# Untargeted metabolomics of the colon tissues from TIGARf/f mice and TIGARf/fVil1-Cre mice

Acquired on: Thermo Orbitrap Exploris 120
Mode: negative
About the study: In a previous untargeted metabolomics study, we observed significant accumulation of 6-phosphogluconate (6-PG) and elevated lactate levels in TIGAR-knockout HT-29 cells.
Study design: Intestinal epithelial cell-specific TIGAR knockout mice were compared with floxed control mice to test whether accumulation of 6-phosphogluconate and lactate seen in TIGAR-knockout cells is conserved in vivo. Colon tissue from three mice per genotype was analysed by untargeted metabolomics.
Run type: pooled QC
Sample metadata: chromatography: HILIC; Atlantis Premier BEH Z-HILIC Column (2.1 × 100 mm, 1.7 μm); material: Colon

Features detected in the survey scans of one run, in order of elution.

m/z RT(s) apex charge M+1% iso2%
128.035 375 4.3e5 - - -
527.970 375 9.3e4 - - -
527.958 375 2.8e4 - - -
401.087 375 2.5e4 - - -
713.945 375 2.4e4 - - -
79.957 375 2.2e4 - - -
654.097 375 9.6e4 - - -
135.031 375 5.7e4 - - -
263.475 375 4.7e4 - - -
631.956 375 3.5e4 - - -
392.903 375 2.4e4 - - -
180.078 375 2.3e4 - - -
505.988 375 3.3e5 1 13 -
298.130 375 5.1e4 - - -
609.961 375 3.7e4 - - -
355.977 375 2.7e4 - - -
798.008 375 2.4e4 - - -
306.077 376 3.8e5 - - -
697.057 376 2.0e5 - - -
611.123 376 1.1e5 - - -
304.563 376 8.2e4 - - -
549.952 376 5.2e4 - - -
305.069 376 3.8e4 - - -
237.871 376 2.5e4 - - -
675.075 376 3.1e5 - - -
508.118 376 1.5e5 1 23 -
587.979 376 9.9e4 - - -
302.045 376 9.7e4 - - -
70.124 376 2.4e4 - - -
669.067 376 5.9e4 - - -
258.055 376 4.5e4 - - -
760.052 376 4.3e4 - - -
991.090 376 2.9e4 - - -
825.741 376 2.3e4 - - -
633.105 376 5.1e4 - - -
992.292 376 4.2e4 - - -
181.072 376 3.4e4 - - -
699.053 376 2.4e4 - - -
269.212 376 2.3e4 - - -
179.056 377 4.3e5 - - -
653.093 377 3.9e5 - - -
100.004 377 2.1e5 - - -
713.030 377 6.2e4 1 32 -
307.080 377 4.7e4 - - -
719.039 377 4.7e4 - - -
707.919 377 3.7e4 - - -
588.981 377 2.7e4 - - -
826.576 377 2.5e4 - - -
610.132 377 3.4e5 - - -
85.004 377 1.8e5 - - -
664.083 377 3.4e4 2 43 -
203.074 377 2.3e4 - - -
304.061 377 2.7e5 - - -
73.030 377 1.4e5 - - -
632.114 377 1.3e5 - - -
147.030 377 6.7e4 - - -
295.056 377 4.8e4 - - -
308.072 377 2.6e4 - - -
210.972 377 2.3e4 - - -
191.020 378 5.1e5 - - -
691.049 378 6.9e4 - - -
782.034 378 4.6e4 - - -
239.871 378 2.4e4 - - -
146.046 378 2.3e4 - - -
204.971 378 2.3e4 - - -
134.895 378 2.4e5 - - -
779.060 378 7.7e4 - - -
647.085 378 4.6e4 - - -
895.107 378 4.5e4 - - -
370.002 378 4.3e4 - - -
861.063 378 4.0e4 - - -
795.033 378 3.5e4 - - -
587.035 378 2.9e4 - - -
650.977 378 2.4e4 - - -
177.903 378 2.3e4 - - -
74.025 378 2.6e5 - - -
698.060 378 5.5e4 - - -
238.910 378 3.7e4 - - -
313.004 378 2.9e4 - - -
266.545 378 2.7e4 - - -
269.249 378 2.4e4 - - -
267.093 379 4.0e4 - - -
305.064 379 2.3e4 - - -
368.999 379 4.5e5 - - -
179.056 379 4.0e5 - - -
390.981 379 1.4e5 - - -
992.092 379 4.8e4 - - -
192.023 379 4.6e4 - - -
612.128 379 3.0e4 - - -
221.031 379 2.4e4 - - -
128.035 379 4.1e5 - - -
126.905 379 1.3e5 - - -
294.993 379 2.8e4 - - -
817.014 379 2.7e4 - - -
103.004 379 2.7e4 - - -
182.964 379 2.6e4 - - -
120.032 379 1.9e5 - - -
906.098 379 3.6e4 2 54 -
111.009 380 2.2e5 - - -
85.004 380 1.9e5 - - -
